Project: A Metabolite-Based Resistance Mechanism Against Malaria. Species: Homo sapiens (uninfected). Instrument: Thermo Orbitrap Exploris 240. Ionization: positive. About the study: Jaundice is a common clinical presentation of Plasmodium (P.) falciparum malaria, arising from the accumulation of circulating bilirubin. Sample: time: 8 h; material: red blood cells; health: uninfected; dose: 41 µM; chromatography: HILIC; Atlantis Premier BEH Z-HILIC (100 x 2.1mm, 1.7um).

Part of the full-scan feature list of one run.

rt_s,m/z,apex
857,892.1753,1.6e5
857,797.8956,1.5e5
857,846.9975,1.4e5
857,756.3995,1.3e5
857,838.6644,1.2e5
857,794.5774,1.2e5
857,799.7354,1.1e5
857,893.7604,9.8e4
857,796.5264,9.2e4
857,759.1494,9.1e4
858,840.9998,4.8e5
858,759.3014,3.0e5
858,796.3154,2.8e5
858,889.8218,2.6e5
858,891.8802,2.2e5
858,846.7748,1.9e5
858,896.4083,1.9e5
858,850.3359,1.8e5
858,839.3871,1.7e5
858,892.2343,1.4e5
858,889.0571,1.2e5
858,688.5018,1.1e5
858,794.0509,9.3e4
859,846.8292,2.6e5
859,840.2759,2.5e5
859,889.7631,2.1e5
859,894.2901,1.6e5
859,802.4717,1.4e5
859,798.4200,1.3e5
859,723.2387,1.3e5
859,837.4420,1.1e5
859,799.9970,1.0e5
859,756.5500,9.9e4
859,894.5835,9.4e4
859,792.3129,8.8e4
859,837.4979,8.4e4
859,846.5518,8.3e4
859,886.5300,8.1e4
859,845.8289,7.4e4
860,887.9978,1.6e5
860,799.6830,1.5e5
860,838.1071,1.4e5
860,894.1715,1.3e5
860,891.4098,1.2e5
860,758.4496,1.2e5
860,893.8186,1.0e5
860,896.2321,9.5e4
860,894.4667,9.4e4
860,846.6076,9.4e4
860,836.5499,7.1e4
861,800.1019,1.9e5
861,805.6349,1.8e5
861,857.2672,1.7e5
861,892.3515,1.5e5
861,887.3491,1.5e5
861,887.7612,1.3e5
861,887.5865,1.1e5
861,797.6316,9.2e4
861,886.5853,8.6e4
861,93.5006,7.1e4
862,721.4308,2.8e5
862,798.4737,2.2e5
862,839.8327,1.8e5
862,896.6435,1.8e5
862,721.1441,1.7e5
862,800.2607,1.6e5
862,797.6837,1.6e5
862,891.9398,1.5e5
862,844.8855,1.5e5
862,813.1096,1.0e5
862,798.8921,6.9e4
862,843.4986,3.4e5
862,759.4010,2.9e5
862,796.2627,2.5e5
862,842.3878,2.5e5
862,844.2728,2.4e5
862,794.8405,2.4e5
862,794.6827,2.0e5
862,843.2193,2.0e5
862,891.5866,1.8e5
862,891.6458,1.6e5
862,858.3375,1.4e5
862,794.9989,1.4e5
862,798.9457,1.3e5
862,836.2767,1.2e5
862,885.7980,1.0e5
862,850.5584,8.8e4
863,757.0508,3.1e5
863,838.9421,2.3e5
863,893.4110,2.1e5
863,858.2253,1.8e5
863,892.9975,1.8e5
863,759.6517,1.7e5
863,885.6335,1.6e5
863,892.4687,1.6e5
863,756.4497,1.5e5
863,889.5257,1.5e5
863,842.0002,1.3e5
863,794.6313,1.3e5
863,794.2087,1.2e5
863,799.8920,1.0e5
864,799.1584,2.7e5
864,842.6652,1.8e5
864,756.4992,1.8e5
864,850.1687,1.3e5
864,887.4691,1.2e5
864,889.2328,1.2e5
864,858.2816,1.2e5
864,837.1640,1.2e5
864,98.9744,6.9e4
865,721.2871,3.1e5
865,842.5547,2.5e5
865,893.0568,2.3e5
865,891.2355,2.2e5
865,757.6519,2.1e5
865,799.6332,1.9e5
865,798.1580,1.6e5
865,889.5861,1.5e5
865,896.3483,1.4e5
865,843.2751,1.4e5
865,893.5269,1.3e5
865,805.6877,1.2e5
865,802.3134,1.2e5
865,885.5809,1.0e5
865,889.1744,8.8e4
866,757.4513,5.2e5
866,843.7223,3.3e5
866,892.1155,2.8e5
866,797.5799,2.2e5
866,798.1055,2.2e5
866,796.4732,2.1e5
866,798.3157,2.0e5
866,890.1153,1.7e5
866,797.9480,1.7e5
866,844.8293,1.5e5
866,798.8409,1.5e5
866,894.4082,1.5e5
866,805.5281,1.4e5
866,813.1624,1.2e5
866,795.5775,1.2e5
866,723.3827,1.1e5
866,887.7034,9.7e4
866,888.9970,9.2e4
866,895.4652,9.1e4
866,892.8777,8.8e4
866,723.4784,8.2e4
867,796.7898,5.2e5
867,893.2340,4.2e5
867,167.0125,4.1e5
867,893.3523,3.2e5
867,796.1568,2.7e5
867,838.7208,2.3e5
867,842.4984,2.2e5
867,796.3677,2.2e5
867,838.2744,1.9e5
867,798.6319,1.8e5
867,837.8851,1.5e5
867,805.7392,1.4e5
867,798.6845,1.3e5
867,840.8877,1.2e5
868,840.4431,3.9e5
868,125.9860,3.7e5
868,841.8341,2.8e5
868,838.8876,2.8e5
868,838.1070,2.5e5
868,840.6657,2.5e5
868,888.2324,2.5e5
868,850.5036,2.4e5
868,891.2949,2.3e5
868,842.8880,1.8e5
868,802.1551,1.7e5
868,797.7376,1.7e5
868,838.3291,1.7e5
868,847.0530,1.5e5
868,857.1682,1.3e5
868,888.9396,1.2e5
868,838.6094,1.2e5
868,892.7608,1.1e5
868,849.7183,9.4e4
868,760.3492,9.3e4
868,61.0395,7.3e4
869,890.1747,1.8e5
869,840.7771,1.8e5
869,796.0518,1.7e5
869,891.3517,1.6e5
869,849.1632,1.5e5
869,839.1640,1.4e5
869,799.6851,1.4e5
869,795.4196,1.3e5
869,794.2619,1.3e5
869,802.2084,1.2e5
869,840.1095,1.1e5
869,779.3347,9.7e4
871,846.8850,2.8e5
871,896.4666,2.2e5
871,375.3210,1.8e5
871,802.3646,1.7e5
871,849.3841,1.4e5
871,758.6008,1.3e5
872,757.1008,5.3e5
